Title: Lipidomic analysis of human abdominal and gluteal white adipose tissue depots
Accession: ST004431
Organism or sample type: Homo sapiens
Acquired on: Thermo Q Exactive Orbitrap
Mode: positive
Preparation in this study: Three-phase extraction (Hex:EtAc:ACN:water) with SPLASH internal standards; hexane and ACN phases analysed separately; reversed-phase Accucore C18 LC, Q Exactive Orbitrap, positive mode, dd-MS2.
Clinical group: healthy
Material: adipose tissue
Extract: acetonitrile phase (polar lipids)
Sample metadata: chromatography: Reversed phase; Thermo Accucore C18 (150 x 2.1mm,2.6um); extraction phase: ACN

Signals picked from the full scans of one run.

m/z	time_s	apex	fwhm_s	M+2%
415.1067	964	5.1e4	32	-
427.2466	964	5.0e4	19	-
615.9589	967	5.1e4	21	-
375.3228	967	4.8e4	40	-
829.7183	969	2.2e5	43	-
295.2126	969	5.5e4	38	-
325.2379	972	5.9e4	32	-
263.1649	972	5.0e4	29	-
684.8047	977	4.6e4	16	-
685.6186	980	6.7e4	35	-
578.3753	980	6.2e4	48	-
726.6257	983	5.5e4	88	-
684.6151	988	1.6e5	48	-
689.5705	988	1.1e5	24	-
796.7402	988	5.6e4	48	-
478.1797	988	4.8e4	19	-
642.5330	988	4.6e4	16	-
623.3054	991	5.9e4	144	-
460.9255	991	4.7e4	41	-
741.6032	994	1.1e5	22	-
345.2645	994	5.2e4	30	-
575.8485	994	5.1e4	30	-
710.6310	996	1.7e5	38	-
736.6468	996	1.2e5	27	-
715.5866	996	1.2e5	27	-
457.2748	996	5.6e4	129	-
558.5110	996	5.5e4	16	-
647.5603	999	1.4e5	14	-
895.7385	999	4.7e4	24	-
372.0668	1002	5.2e4	48	-
762.6623	1004	5.2e4	27	-
616.0514	1007	7.7e4	16	-
281.2119	1007	5.3e4	102	-
369.2645	1007	5.0e4	46	-
385.8740	1007	4.7e4	19	-
775.2754	1013	4.5e4	16	-
904.7621	1013	4.4e4	16	-
565.6044	1015	2.1e5	13	-
684.8044	1015	5.3e4	32	-
475.3111	1015	5.1e4	38	-
687.2033	1015	5.1e4	22	-
429.8446	1015	5.1e4	54	-
415.1069	1018	5.2e4	69	-
251.1643	1018	5.1e4	27	-
280.2358	1021	5.7e4	91	-
737.5759	1023	1.9e5	13	-
732.6187	1023	1.4e5	13	-
650.6464	1023	1.4e5	13	-
672.6282	1023	1.2e5	11	-
724.6467	1023	6.4e4	29	-
341.2692	1023	5.5e4	64	-
270.3162	1023	5.0e4	13	-
761.2223	1026	5.3e4	67	-
659.4837	1026	5.0e4	72	-
538.5405	1026	4.7e4	16	-
616.0516	1029	7.7e4	32	-
698.6306	1029	6.6e4	32	-
319.2253	1029	5.2e4	80	-
453.1671	1029	5.2e4	45	-
360.1512	1029	5.1e4	72	-
257.1001	1031	5.3e4	75	-
373.2958	1034	6.9e4	359	-
614.5735	1034	5.1e4	13	-
479.1077	1034	5.0e4	99	-
532.8831	1036	5.0e4	19	-
284.9940	1039	4.5e4	29	-
328.2571	1042	5.8e4	24	-
796.7405	1042	4.9e4	43	-
894.8109	1042	4.9e4	24	-
358.1512	1044	7.4e4	719	-
908.7929	1044	6.1e4	29	-
895.7395	1044	6.0e4	27	-
481.2854	1044	5.6e4	16	-
461.3657	1044	5.3e4	29	-
738.6621	1047	2.1e5	29	-
263.1649	1047	5.7e4	50	-
369.2644	1047	5.4e4	43	-
342.2644	1047	5.4e4	43	-
918.8147	1047	4.4e4	19	-
578.0411	1050	7.4e4	157	-
575.8487	1050	5.0e4	56	-
795.6495	1052	1.3e5	35	-
791.6973	1052	7.8e4	29	-
359.2056	1052	5.7e4	240	-
424.8982	1052	5.6e4	56	-
712.6464	1055	2.3e5	24	-
717.6022	1055	1.6e5	24	-
255.9787	1055	4.6e4	16	-
764.6781	1058	2.6e5	27	-
769.6337	1058	2.3e5	27	-
743.6178	1058	1.5e5	29	-
365.2785	1058	5.0e4	29	-
896.7985	1060	5.1e4	19	-
372.0668	1060	4.9e4	42	-
817.7125	1063	9.9e4	35	-
326.2332	1063	5.6e4	191	-
821.6647	1066	9.6e4	24	-
578.3753	1066	6.8e4	66	-
296.2310	1066	6.0e4	263	-
287.2224	1066	5.7e4	168	-
459.3032	1068	6.4e4	259	-
470.3337	1068	5.5e4	96	-
522.3864	1068	5.5e4	40	-
790.6937	1071	1.4e5	37	-
731.6174	1071	6.4e4	29	-
638.5736	1071	5.5e4	123	-
293.1739	1071	5.5e4	353	-
280.2357	1071	5.2e4	58	-
837.7374	1074	5.6e4	122	-
251.1642	1074	5.3e4	32	-
328.2572	1074	5.0e4	19	-
757.6333	1076	1.1e5	35	-
842.7244	1076	6.0e4	16	-
294.2412	1079	4.7e4	27	-
894.7556	1082	6.8e4	13	-
845.8013	1082	6.3e4	19	-
504.3214	1082	5.6e4	29	-
415.1068	1082	5.4e4	48	-
297.2066	1082	5.1e4	27	-
726.6253	1084	5.9e4	43	-
396.9077	1084	5.2e4	37	-
863.7548	1084	4.9e4	19	-
371.1019	1087	5.9e4	74	-
360.1510	1087	4.7e4	13	-
281.2118	1090	5.2e4	29	-
726.6618	1092	7.7e4	35	-
578.3751	1092	6.9e4	61	-
642.5324	1092	5.9e4	21	-
894.8102	1092	5.6e4	35	-
752.6776	1095	1.0e5	42	-
429.8443	1098	5.3e4	37	-
371.8854	1098	4.8e4	51	-
778.6934	1100	1.6e5	32	-
783.6497	1100	1.2e5	35	-
724.9678	1100	6.2e4	19	-
295.2127	1100	6.1e4	98	-
696.5791	1100	5.6e4	106	-
263.1648	1100	4.9e4	16	-
267.2326	1100	4.9e4	24	-
315.2728	1100	4.5e4	19	-
804.7098	1103	7.9e4	19	-
615.9587	1103	4.7e4	19	-
478.1796	1106	5.1e4	29	-
255.9786	1106	4.8e4	56	-
575.1264	1106	4.3e4	27	-
446.3487	1108	6.5e4	414	-
341.2689	1111	4.6e4	40	-
575.8486	1114	5.8e4	27	-
319.2251	1114	4.9e4	45	-
270.3162	1114	4.7e4	43	-
439.1513	1116	1.1e5	932	-
787.6248	1116	8.1e4	13	-
710.6307	1116	5.5e4	16	-
267.1588	1119	6.0e4	136	-
879.7504	1119	5.6e4	27	-
252.2042	1119	4.6e4	27	-
813.6387	1122	8.8e4	29	-
659.4833	1122	6.4e4	24	-
922.7709	1122	5.9e4	19	-
325.2378	1122	5.7e4	125	-
558.5107	1122	5.5e4	72	-
255.1960	1122	5.4e4	53	-
821.7427	1122	5.3e4	16	-
369.2642	1122	4.8e4	53	-
740.6777	1124	3.9e5	16	-
844.7411	1124	3.9e5	32	28
849.6962	1124	2.9e5	32	-
865.6692	1124	7.4e4	16	-
522.3859	1124	5.0e4	72	-
402.8255	1124	4.8e4	35	-
745.6332	1127	2.8e5	19	-
635.8807	1127	4.9e4	16	-
325.2010	1129	5.2e4	130	-
425.1354	1132	1.5e5	1019	-
917.7020	1132	7.7e4	11	-
478.1794	1132	5.9e4	27	-
426.2191	1132	5.5e4	27	-
269.1754	1132	5.5e4	90	-
894.8101	1132	5.2e4	21	-
251.1644	1132	5.2e4	48	-
362.2909	1132	5.1e4	13	-
429.8443	1132	4.8e4	19	-
896.7698	1135	3.1e5	19	23
901.7274	1135	2.7e5	21	-
642.5334	1137	5.6e4	32	-
754.6928	1140	1.9e5	19	-
356.3892	1140	5.2e4	48	-
396.9078	1140	4.9e4	35	-
870.7575	1143	3.0e5	19	19
875.7121	1143	2.8e5	16	-
759.6487	1143	1.4e5	19	-
619.3533	1143	5.4e4	51	-
319.2252	1143	5.1e4	13	-
457.2751	1143	4.3e4	21	-
532.8828	1145	5.5e4	16	-
372.1669	1148	5.7e4	37	-
1143.3715	1151	3.8e5	13	60
1142.3708	1151	3.3e5	13	-
880.7615	1151	8.2e4	350	-
483.9824	1151	6.4e4	29	-
